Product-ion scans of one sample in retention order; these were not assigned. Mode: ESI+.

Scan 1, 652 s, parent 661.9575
659.469 100
658.496 25
479.240 14
421.234 20
210.115 18
188.103 14
177.111 22
166.089 33
144.076 28
133.084 51

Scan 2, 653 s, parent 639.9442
377.218 21
333.185 46
289.165 18
221.136 39
188.102 30
177.112 63
166.090 59
144.076 44
133.085 100

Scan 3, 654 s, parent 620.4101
620.410 100
618.467 2
617.449 2
614.338 2
441.353 4
422.251 2
377.210 3
333.193 2
221.134 2
188.103 3
177.113 5
166.088 3
144.077 5
133.084 3

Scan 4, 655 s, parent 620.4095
620.409 100
617.455 1
485.379 3
463.253 1
442.350 1
441.353 3
421.239 2
377.211 3
333.191 3
221.137 1
188.103 2
177.112 4
166.089 5
144.076 4
133.084 4
117.092 2

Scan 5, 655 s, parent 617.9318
615.455 65
614.462 32
613.332 27
499.361 42
441.355 40
422.244 26
421.243 26
377.214 27
333.189 48
289.164 33
265.164 26
221.139 35
177.110 65
166.089 78
146.093 33
144.077 93
134.088 35
133.085 100

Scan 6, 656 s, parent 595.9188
593.628 18
569.320 20
421.239 19
419.225 20
377.217 24
333.188 37
221.138 22
188.102 28
177.112 100
166.089 46
144.075 64
133.087 52
117.092 19

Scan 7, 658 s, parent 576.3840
576.383 100
377.216 2
333.190 3
188.104 2
177.112 3
166.092 5
144.076 5
133.086 5

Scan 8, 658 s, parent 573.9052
571.416 60
570.430 28
569.314 33
525.280 52
457.317 28
421.243 45
419.217 36
377.214 52
333.186 44
232.125 49
188.102 38
177.112 100
166.088 62
144.077 95
133.085 79

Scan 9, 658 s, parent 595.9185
593.374 71
569.322 50
177.109 77
166.088 51
144.077 75
133.086 100

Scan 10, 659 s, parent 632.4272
632.427 100
157.122 2

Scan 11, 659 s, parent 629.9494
215.162 30
157.122 100

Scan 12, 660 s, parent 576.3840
576.384 100
377.214 2
221.138 3
177.112 3
166.085 2
144.078 4
133.086 3

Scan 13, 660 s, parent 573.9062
569.317 31
421.238 31
221.138 44
188.103 30
177.114 100
166.090 36
144.076 61
133.087 98

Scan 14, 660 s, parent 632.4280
632.428 100
611.901 3
527.359 2
371.242 3
215.164 2
157.123 3

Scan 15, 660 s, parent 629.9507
627.401 51
612.408 39
611.915 37
611.410 84
563.381 50
429.282 43
371.237 40
353.230 57
215.158 40
157.121 100
115.074 37

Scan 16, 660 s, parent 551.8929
525.285 39
485.341 29
481.251 30
421.241 30
377.215 36
333.191 42
331.173 36
221.141 40
199.092 32
188.103 45
177.112 60
166.088 41
144.078 75
133.087 100

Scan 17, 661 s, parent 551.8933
525.286 34
421.243 31
377.218 38
289.166 22
221.139 17
188.104 17
177.111 39
166.091 24
144.077 47
133.086 100

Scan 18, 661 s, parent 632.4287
632.429 100
371.243 3
157.123 3

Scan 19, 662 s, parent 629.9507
371.246 54
157.121 100
117.091 36

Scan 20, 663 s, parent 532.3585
532.359 100
529.401 2
525.289 3
443.302 2
377.217 2
221.136 2
177.111 6
166.092 2
144.076 4
133.085 4

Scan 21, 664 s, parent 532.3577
532.356 100
525.284 5
395.222 5
177.111 10
144.079 5
133.084 6

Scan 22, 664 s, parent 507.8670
481.259 100
377.216 53
333.192 73
178.115 65
177.111 76
166.089 58
144.076 80
133.086 97

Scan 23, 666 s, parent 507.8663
481.267 55
421.241 32
377.218 40
133.085 100

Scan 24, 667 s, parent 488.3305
488.331 100
481.260 11
177.112 12
144.076 13
133.086 14

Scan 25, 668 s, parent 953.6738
953.673 100
133.087 4

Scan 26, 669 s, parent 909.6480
909.648 100

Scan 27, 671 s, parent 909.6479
909.650 100

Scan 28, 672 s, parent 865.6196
865.621 100

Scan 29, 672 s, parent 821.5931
821.595 100
133.086 1

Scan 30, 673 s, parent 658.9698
640.429 45
371.244 42
336.207 85
215.167 47
157.121 100

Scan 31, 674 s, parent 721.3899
721.391 100
719.468 5
719.394 13
596.248 2
595.247 7
469.103 3
447.232 3

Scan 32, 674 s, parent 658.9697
429.279 21
371.240 30
336.207 81
224.075 22
206.134 28
177.117 27
157.122 100

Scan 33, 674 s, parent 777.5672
777.568 100
775.527 1
774.505 1
737.488 1
389.257 1
186.124 1
184.074 1
175.132 1
124.080 1
117.088 1

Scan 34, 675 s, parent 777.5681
777.569 100
679.456 1
563.377 1
233.171 1
184.074 1
177.112 1
175.133 1
133.086 1

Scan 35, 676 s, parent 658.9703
336.205 58
215.165 49
157.123 100
99.081 37

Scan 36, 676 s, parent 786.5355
786.536 100
680.458 7
621.417 8
563.372 6
505.330 7
448.299 6
389.254 8
184.072 27
175.131 5

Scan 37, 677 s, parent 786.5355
786.535 100
679.456 7
505.326 8
447.284 9
389.251 7
184.073 37
157.101 8
117.089 8

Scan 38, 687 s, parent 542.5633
542.564 100
540.554 3
540.422 3
539.422 4
298.342 3
290.287 2

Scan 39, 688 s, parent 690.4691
690.470 100
688.450 2
687.511 3
670.466 2
669.455 3
157.121 4

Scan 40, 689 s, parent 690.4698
690.471 100
157.122 7

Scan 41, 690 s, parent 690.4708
690.471 100
157.123 4

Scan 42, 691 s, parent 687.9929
685.514 59
371.236 32
157.122 100
117.094 41

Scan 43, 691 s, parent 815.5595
815.561 100
795.536 6
737.504 6
679.462 6
621.414 10
563.378 12
505.344 7
447.291 7
389.251 6
186.122 6

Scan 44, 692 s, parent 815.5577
815.559 100
737.504 5
679.467 5
621.413 6
563.378 7
447.293 11
389.251 12
313.197 6
186.123 9
175.131 6
157.102 5
117.092 6

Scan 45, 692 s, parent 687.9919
685.479 100
157.122 92

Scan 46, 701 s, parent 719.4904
719.491 100
717.541 9

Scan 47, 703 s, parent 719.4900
719.490 100
717.547 5
536.505 4
177.114 3
157.123 5

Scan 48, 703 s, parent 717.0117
556.523 51
536.499 100
282.278 43
215.162 42
206.139 49
157.123 100

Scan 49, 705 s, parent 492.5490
492.550 100
298.346 20
270.312 14

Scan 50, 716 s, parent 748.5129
748.512 100
157.121 7

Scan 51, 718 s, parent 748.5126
748.512 100
746.158 5
371.245 4
157.123 7

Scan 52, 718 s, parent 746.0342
206.139 54
157.122 100

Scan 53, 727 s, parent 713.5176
713.517 100

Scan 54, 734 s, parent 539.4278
539.427 100
471.328 4

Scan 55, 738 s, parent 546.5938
546.596 100
298.346 10

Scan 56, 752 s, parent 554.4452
554.448 100
552.627 18
551.632 54
299.348 10
298.346 13
142.938 49

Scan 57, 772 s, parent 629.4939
521.410 5
329.196 15
283.261 5
283.150 27
253.140 13
208.101 7
207.099 65
193.118 5
178.088 5
177.088 100

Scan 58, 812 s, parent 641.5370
641.537 100
639.518 7

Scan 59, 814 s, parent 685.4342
685.433 100
683.981 5

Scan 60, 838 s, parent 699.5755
699.576 100

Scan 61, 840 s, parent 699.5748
699.575 100

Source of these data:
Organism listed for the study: Homo sapiens
Acquired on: maXis
Health: no asthma
Material: child mattress dust
Study: Mattress Dust
MassIVE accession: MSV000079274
